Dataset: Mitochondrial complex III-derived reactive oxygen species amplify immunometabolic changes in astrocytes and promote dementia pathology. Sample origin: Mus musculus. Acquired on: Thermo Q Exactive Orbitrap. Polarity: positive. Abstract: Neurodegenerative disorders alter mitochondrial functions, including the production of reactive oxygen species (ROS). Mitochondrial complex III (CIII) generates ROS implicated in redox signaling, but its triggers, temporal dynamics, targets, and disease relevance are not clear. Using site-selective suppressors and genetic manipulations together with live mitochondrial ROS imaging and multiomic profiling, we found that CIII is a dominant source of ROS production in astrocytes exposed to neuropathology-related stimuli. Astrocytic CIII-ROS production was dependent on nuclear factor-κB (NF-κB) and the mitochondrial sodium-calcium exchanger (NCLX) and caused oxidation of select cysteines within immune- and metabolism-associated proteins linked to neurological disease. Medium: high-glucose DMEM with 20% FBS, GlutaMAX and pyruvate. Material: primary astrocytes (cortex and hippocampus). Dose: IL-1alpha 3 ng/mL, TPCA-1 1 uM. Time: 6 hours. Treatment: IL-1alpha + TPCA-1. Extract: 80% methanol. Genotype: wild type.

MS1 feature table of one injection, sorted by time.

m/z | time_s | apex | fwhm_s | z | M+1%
72.748 | 588 | 2.9e5 | 9 | - | -
446.158 | 588 | 2.9e5 | 17 | - | -
568.684 | 588 | 2.6e5 | 7 | - | -
658.741 | 588 | 2.1e5 | 6 | - | -
166.054 | 588 | 2.0e5 | 7 | - | -
98.983 | 588 | 1.9e5 | 5 | - | -
597.202 | 588 | 1.9e5 | 6 | - | -
520.163 | 588 | 1.8e5 | 12 | - | -
669.737 | 588 | 1.7e5 | 4 | - | -
72.804 | 588 | 1.4e5 | 5 | - | -
237.195 | 588 | 1.0e5 | 14 | - | -
597.171 | 588 | 1.0e5 | 11 | - | -
72.803 | 588 | 6.3e4 | 8 | - | -
131.547 | 588 | 5.6e4 | 8 | - | -
503.690 | 588 | 5.1e4 | 13 | - | -
88.252 | 588 | 4.7e4 | 8 | - | -
530.190 | 589 | 3.5e5 | 13 | 2 | 35
202.180 | 589 | 3.2e5 | 37 | - | -
772.313 | 589 | 2.9e5 | 8 | - | -
911.849 | 589 | 1.7e5 | 6 | 2 | 73
72.747 | 589 | 1.2e5 | 8 | - | -
134.069 | 589 | 6.1e4 | 13 | - | -
529.691 | 589 | 5.4e4 | 7 | - | -
684.727 | 589 | 5.1e4 | 9 | - | -
72.860 | 589 | 4.7e4 | 6 | - | -
86.060 | 591 | 2.1e5 | 21 | - | -
190.129 | 591 | 1.2e5 | 11 | - | -
277.083 | 591 | 1.0e5 | 11 | - | -
166.061 | 591 | 4.1e4 | 17 | - | -
794.797 | 593 | 2.0e5 | 11 | - | -
474.165 | 593 | 1.8e5 | 11 | - | -
534.185 | 593 | 1.5e5 | 12 | - | -
281.088 | 593 | 1.3e5 | 16 | - | -
646.281 | 594 | 4.5e5 | 5 | 1 | 12
486.220 | 594 | 4.0e5 | 7 | - | -
261.116 | 594 | 3.9e5 | 17 | - | -
258.136 | 594 | 3.0e5 | 17 | - | -
656.750 | 594 | 2.9e5 | 6 | - | -
796.301 | 594 | 2.0e5 | 6 | - | -
98.983 | 594 | 1.8e5 | 6 | - | -
545.180 | 594 | 1.7e5 | 11 | - | -
100.563 | 594 | 1.2e5 | 7 | - | -
602.716 | 594 | 1.2e5 | 11 | - | -
541.185 | 594 | 1.2e5 | 13 | - | -
445.162 | 594 | 1.2e5 | 14 | - | -
88.254 | 594 | 6.9e4 | 8 | - | -
843.277 | 594 | 6.9e4 | 6 | - | -
296.056 | 594 | 6.5e4 | 8 | - | -
469.197 | 594 | 5.9e4 | 12 | - | -
523.197 | 594 | 5.4e4 | 6 | - | -
204.123 | 594 | 3.9e4 | 9 | - | -
400.163 | 595 | 3.5e5 | 9 | 2 | 45
542.230 | 595 | 1.9e5 | 6 | - | -
725.723 | 595 | 1.2e5 | 11 | - | -
458.624 | 595 | 6.0e4 | 8 | - | -
224.087 | 595 | 4.3e4 | 9 | - | -
111.091 | 595 | 3.6e4 | 16 | - | -
72.055 | 596 | 9.5e4 | 11 | - | -
692.249 | 597 | 2.9e5 | 5 | - | -
344.133 | 597 | 1.6e5 | 13 | - | -
285.127 | 597 | 1.5e5 | 5 | - | -
102.127 | 597 | 1.4e5 | 7 | - | -
283.116 | 597 | 1.4e5 | 6 | - | -
241.129 | 597 | 1.3e5 | 7 | - | -
137.071 | 597 | 1.1e5 | 24 | - | -
400.050 | 597 | 9.4e4 | 8 | - | -
409.629 | 597 | 9.0e4 | 9 | - | -
435.148 | 599 | 4.1e5 | 8 | - | -
468.140 | 599 | 3.1e5 | 14 | - | -
486.170 | 599 | 2.5e5 | 7 | 2 | 43
598.215 | 599 | 2.2e5 | 7 | 2 | 62
339.607 | 599 | 1.8e5 | 7 | - | -
191.102 | 599 | 1.8e5 | 11 | - | -
468.165 | 599 | 1.6e5 | 7 | - | -
170.032 | 599 | 1.6e5 | 11 | - | -
351.157 | 599 | 1.5e5 | 8 | - | -
115.050 | 599 | 1.4e5 | 7 | - | -
290.103 | 599 | 1.4e5 | 13 | - | -
158.165 | 599 | 1.3e5 | 25 | - | -
177.074 | 599 | 1.3e5 | 8 | - | -
343.164 | 599 | 1.2e5 | 9 | - | -
467.144 | 599 | 1.1e5 | 8 | - | -
386.167 | 599 | 1.0e5 | 7 | - | -
231.573 | 599 | 9.4e4 | 8 | - | -
140.068 | 599 | 8.0e4 | 12 | - | -
114.558 | 599 | 4.4e4 | 18 | - | -
126.066 | 600 | 6.2e4 | 8 | - | -
120.060 | 601 | 4.4e5 | 14 | - | -
133.060 | 601 | 1.1e5 | 15 | - | -
162.095 | 601 | 8.2e4 | 9 | - | -
286.139 | 601 | 7.6e4 | 18 | - | -
378.068 | 601 | 7.2e4 | 7 | - | -
156.065 | 602 | 4.2e5 | 12 | - | -
270.585 | 602 | 4.0e5 | 9 | 2 | 55
405.208 | 602 | 2.8e5 | 15 | - | -
235.078 | 602 | 2.7e5 | 5 | - | -
147.076 | 602 | 2.6e5 | 5 | - | -
150.058 | 602 | 2.1e5 | 5 | - | -
200.573 | 602 | 2.1e5 | 9 | - | -
162.112 | 602 | 2.0e5 | 8 | - | -
469.664 | 602 | 1.8e5 | 8 | - | -
252.077 | 602 | 1.5e5 | 8 | - | -
87.079 | 602 | 1.5e5 | 9 | - | -
648.203 | 602 | 1.4e5 | 9 | - | -
201.071 | 602 | 1.0e5 | 11 | - | -
497.114 | 602 | 9.8e4 | 6 | - | -
217.066 | 602 | 9.4e4 | 7 | - | -
202.082 | 602 | 9.2e4 | 8 | - | -
204.097 | 602 | 8.2e4 | 7 | - | -
330.122 | 603 | 2.5e5 | 6 | - | -
400.635 | 603 | 1.9e5 | 7 | 2 | 45
424.129 | 603 | 1.5e5 | 13 | - | -
190.118 | 603 | 1.1e5 | 6 | - | -
341.608 | 603 | 9.4e4 | 9 | - | -
230.078 | 603 | 8.0e4 | 9 | - | -
470.164 | 603 | 4.6e4 | 6 | - | -
757.212 | 603 | 3.6e4 | 11 | - | -
120.059 | 604 | 3.0e5 | 11 | - | -
214.067 | 604 | 2.1e5 | 13 | - | -
511.234 | 604 | 1.3e5 | 8 | - | -
788.613 | 604 | 1.3e5 | 21 | - | -
359.069 | 604 | 1.1e5 | 12 | - | -
167.081 | 604 | 8.2e4 | 12 | - | -
158.083 | 606 | 4.7e5 | 15 | - | -
175.118 | 606 | 4.5e5 | 25 | - | -
230.095 | 606 | 4.5e5 | 12 | - | -
261.092 | 606 | 2.7e5 | 13 | - | -
111.068 | 606 | 2.0e5 | 13 | - | -
262.128 | 606 | 1.5e5 | 9 | - | -
218.150 | 606 | 1.4e5 | 8 | - | -
341.107 | 606 | 1.3e5 | 9 | - | -
530.685 | 606 | 1.2e5 | 7 | - | -
308.114 | 606 | 9.4e4 | 11 | - | -
616.175 | 606 | 9.2e4 | 12 | - | -
487.180 | 606 | 9.0e4 | 11 | - | -
521.193 | 607 | 4.6e5 | 11 | 1 | 41
72.081 | 607 | 4.6e5 | 16 | - | -
121.062 | 607 | 4.2e5 | 13 | - | -
164.091 | 607 | 4.0e5 | 14 | - | -
125.071 | 607 | 4.0e5 | 70 | - | -
272.017 | 607 | 2.9e5 | 19 | - | -
158.077 | 607 | 2.6e5 | 12 | - | -
91.052 | 607 | 2.3e5 | 13 | - | -
344.090 | 607 | 2.2e5 | 14 | - | -
367.065 | 607 | 2.1e5 | 17 | - | -
143.081 | 607 | 2.1e5 | 15 | - | -
500.111 | 607 | 1.6e5 | 13 | - | -
179.092 | 607 | 1.3e5 | 19 | - | -
759.322 | 607 | 1.2e5 | 6 | - | -
302.119 | 607 | 1.0e5 | 7 | - | -
662.219 | 607 | 9.4e4 | 8 | - | -
331.054 | 607 | 8.8e4 | 6 | - | -
93.044 | 607 | 4.6e4 | 7 | - | -
331.613 | 608 | 1.4e5 | 8 | 2 | 31
97.076 | 608 | 1.3e5 | 15 | - | -
243.082 | 608 | 1.2e5 | 18 | - | -
98.060 | 608 | 9.3e4 | 21 | - | -
124.075 | 608 | 3.6e4 | 12 | - | -
362.155 | 609 | 4.5e5 | 12 | 1 | 20
156.089 | 609 | 4.3e5 | 13 | - | -
781.302 | 609 | 4.3e5 | 9 | 1 | 26
535.234 | 609 | 3.3e5 | 11 | 1 | 28
218.113 | 609 | 3.2e5 | 16 | - | -
112.087 | 609 | 2.8e5 | 14 | - | -
142.122 | 609 | 1.9e5 | 26 | - | -
811.601 | 609 | 1.7e5 | 17 | - | -
318.128 | 609 | 1.7e5 | 13 | - | -
120.056 | 609 | 1.2e5 | 12 | - | -
142.948 | 609 | 1.2e5 | 19 | - | -
120.074 | 609 | 1.1e5 | 12 | - | -
213.071 | 609 | 1.1e5 | 19 | - | -
369.060 | 609 | 9.1e4 | 11 | - | -
133.105 | 609 | 9.0e4 | 19 | - | -
522.106 | 609 | 8.0e4 | 9 | - | -
272.085 | 609 | 4.5e4 | 13 | - | -
95.040 | 609 | 3.3e4 | 6 | - | -
287.079 | 609 | 3.2e4 | 8 | - | -
269.039 | 610 | 4.3e5 | 8 | - | -
322.097 | 610 | 3.9e5 | 14 | 1 | 23
111.055 | 610 | 3.6e5 | 24 | - | -
199.056 | 610 | 3.2e5 | 15 | - | -
488.177 | 610 | 2.7e5 | 15 | 1 | 15
734.567 | 610 | 2.3e5 | 21 | 1 | 43
383.115 | 610 | 2.3e5 | 11 | - | -
202.056 | 610 | 2.3e5 | 19 | - | -
590.196 | 610 | 2.1e5 | 12 | - | -
146.081 | 610 | 1.9e5 | 21 | - | -
420.074 | 610 | 1.8e5 | 16 | - | -
139.050 | 610 | 1.7e5 | 12 | - | -
366.115 | 610 | 1.4e5 | 8 | - | -
115.086 | 610 | 1.3e5 | 20 | - | -
219.026 | 610 | 1.3e5 | 12 | - | -
502.160 | 610 | 1.3e5 | 14 | - | -
160.060 | 610 | 1.2e5 | 12 | - | -
93.044 | 610 | 1.1e5 | 8 | - | -
120.080 | 610 | 1.1e5 | 21 | - | -
402.636 | 610 | 9.8e4 | 7 | - | -
136.075 | 610 | 9.1e4 | 13 | - | -
205.097 | 610 | 9.0e4 | 12 | - | -
88.076 | 610 | 8.4e4 | 20 | - | -
